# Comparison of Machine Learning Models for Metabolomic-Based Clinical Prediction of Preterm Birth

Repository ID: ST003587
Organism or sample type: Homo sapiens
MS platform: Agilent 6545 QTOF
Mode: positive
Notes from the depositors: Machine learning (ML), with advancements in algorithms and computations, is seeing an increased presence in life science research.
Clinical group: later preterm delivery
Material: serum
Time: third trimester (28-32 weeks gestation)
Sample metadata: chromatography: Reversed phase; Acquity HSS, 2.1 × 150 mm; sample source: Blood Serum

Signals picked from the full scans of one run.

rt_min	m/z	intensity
0.74	126.998	5.6e2
0.75	66.019	5.7e2
0.75	74.531	4.4e2
0.75	168.025	4.4e2
0.75	88.953	4.0e2
0.76	82.014	1.1e3
0.76	74.032	5.3e2
0.76	149.954	3.4e2
0.76	128.020	3.2e2
0.76	161.029	2.7e2
0.76	68.982	4.1e2
0.76	198.940	4.0e2
0.76	223.988	3.2e2
0.77	130.086	1.5e3
0.77	295.149	7.6e2
0.77	133.097	7.6e2
0.77	116.070	6.0e2
0.78	152.947	4.2e2
0.78	156.077	6.7e2
0.78	310.186	3.9e2
0.79	288.921	1.3e3
0.79	220.934	1.1e3
0.79	169.095	6.9e2
0.79	272.944	5.2e2
0.79	331.147	5.1e2
0.79	424.895	4.8e2
0.79	304.894	4.8e2
0.79	204.957	3.9e2
0.79	356.908	4.5e2
0.79	212.040	4.1e2
0.79	156.042	3.8e2
0.80	243.941	5.3e2
0.80	205.155	3.2e2
0.81	287.070	7.2e2
0.81	540.886	4.0e2
0.81	177.061	3.9e2
0.81	353.129	3.8e2
0.82	327.051	9.4e2
0.82	608.872	5.2e2
0.82	355.057	4.9e2
0.82	235.057	4.4e2
0.83	940.814	5.5e2
0.83	244.924	4.1e2
0.83	446.886	1.5e3
0.83	378.899	1.4e3
0.83	668.868	1.4e3
0.83	736.855	1.4e3
0.83	600.880	9.1e2
0.83	804.841	9.1e2
0.83	744.846	6.9e2
0.83	872.829	6.7e2
0.83	812.830	6.7e2
0.83	718.835	6.5e2
0.83	676.857	5.4e2
0.83	778.834	4.9e2
0.83	786.823	4.8e2
0.83	854.809	4.5e2
0.84	310.913	9.3e2
0.84	514.874	8.2e2
0.84	582.861	7.9e2
0.84	106.951	5.5e2
0.84	710.848	4.1e2
0.84	642.861	4.1e2
0.84	880.819	3.5e2
0.84	364.053	1.1e3
0.84	476.185	9.7e2
0.84	620.027	6.3e2
0.84	650.848	5.7e2
0.85	552.040	1.1e3
0.85	302.072	4.7e2
0.86	624.846	1.7e3
0.86	692.832	1.5e3
0.86	760.819	1.4e3
0.86	828.807	1.1e3
0.86	422.881	7.7e2
0.86	558.857	4.8e2
0.87	191.040	1.6e3
0.87	284.909	1.0e3
0.87	546.830	9.3e2
0.87	354.893	6.9e2
0.87	490.868	6.3e2
0.87	614.816	6.0e2
0.87	234.894	4.2e2
0.87	616.814	4.1e2
0.87	410.855	1.3e3
0.87	232.897	1.1e3
0.87	478.842	9.6e2
0.87	134.019	8.6e2
0.87	474.024	5.6e2
0.87	412.852	5.6e2
0.88	406.037	1.0e3
0.88	225.034	9.6e2
0.88	274.881	6.0e2
0.88	198.974	4.0e2
0.88	206.894	1.5e3
0.88	208.891	1.2e3
0.88	164.029	6.6e2
0.89	219.027	1.0e3
0.89	430.695	6.4e2
0.89	432.692	6.4e2
0.89	370.740	4.9e2
0.89	98.919	3.0e2
0.91	150.112	1.5e3
0.91	193.155	8.7e2
0.91	372.736	7.9e2
0.91	96.922	5.6e2
0.91	316.775	5.0e2
0.91	490.651	3.0e2
0.91	189.134	2.9e2
0.91	254.823	1.4e3
0.91	196.865	1.2e3
0.91	258.818	8.1e2
0.91	152.023	7.1e2
0.91	314.778	6.9e2
0.91	374.734	6.2e2
0.91	231.144	5.7e2
0.91	312.782	5.0e2
0.91	138.906	4.2e2
0.91	106.086	3.9e2
0.91	492.845	3.4e2
0.92	156.042	1.4e3
0.92	198.862	8.8e2
0.92	376.928	6.9e2
0.92	494.841	5.7e2
0.92	455.964	4.9e2
0.92	249.107	4.5e2
0.92	200.859	4.0e2
0.92	389.178	3.1e2
0.92	154.059	1.5e3
0.92	396.008	1.3e3
0.92	82.945	8.5e2
0.92	378.925	7.7e2
0.92	316.111	6.4e2
0.92	513.922	3.7e2
0.93	318.969	1.2e3
0.93	320.966	8.0e2
0.93	231.043	6.7e2
0.93	328.128	5.0e2
0.93	220.155	2.9e2
0.93	237.051	1.5e3
0.93	398.005	6.6e2
0.94	279.142	9.9e2
0.94	453.967	4.6e2
0.94	423.185	6.8e2
0.94	283.162	5.9e2
0.94	245.075	3.6e2
0.95	247.202	1.6e3
0.95	358.163	1.6e3
0.95	261.012	1.4e3
0.95	170.080	1.4e3
0.95	169.058	1.2e3
0.95	216.976	5.1e2
0.95	346.146	4.2e2
0.95	310.072	4.2e2
0.95	236.055	3.4e2
0.95	228.171	1.1e3
0.95	100.112	1.1e3
0.95	263.009	5.0e2
0.95	147.118	3.4e2
0.95	198.085	3.0e2
0.96	159.063	8.9e2
0.96	261.180	8.2e2
0.97	446.175	6.0e2
0.97	274.089	4.5e2
0.98	143.118	8.8e2
0.98	142.048	7.7e2
0.98	365.300	7.1e2
0.98	138.091	6.8e2
0.98	342.212	5.0e2
0.98	293.243	9.6e2
0.98	306.152	9.0e2
0.98	154.085	8.3e2
0.98	98.097	4.6e2
0.98	270.958	4.2e2
0.98	129.066	4.2e2
0.98	185.099	3.9e2
0.98	292.192	3.9e2
0.98	156.102	3.8e2
0.99	190.144	1.4e3
0.99	301.248	1.4e3
0.99	134.118	1.3e3
0.99	156.139	1.3e3
0.99	186.112	1.0e3
0.99	234.170	9.7e2
0.99	218.175	9.0e2
0.99	282.119	8.3e2
0.99	395.303	7.7e2
0.99	249.095	6.4e2
0.99	234.066	5.6e2
0.99	176.102	5.4e2
0.99	215.140	5.1e2
0.99	198.112	5.1e2
0.99	309.129	4.4e2
0.99	439.327	4.0e2
0.99	123.116	3.7e2
0.99	245.150	3.4e2
0.99	201.161	2.9e2
0.99	304.099	2.9e2
0.99	120.066	1.2e3
0.99	146.092	8.9e2
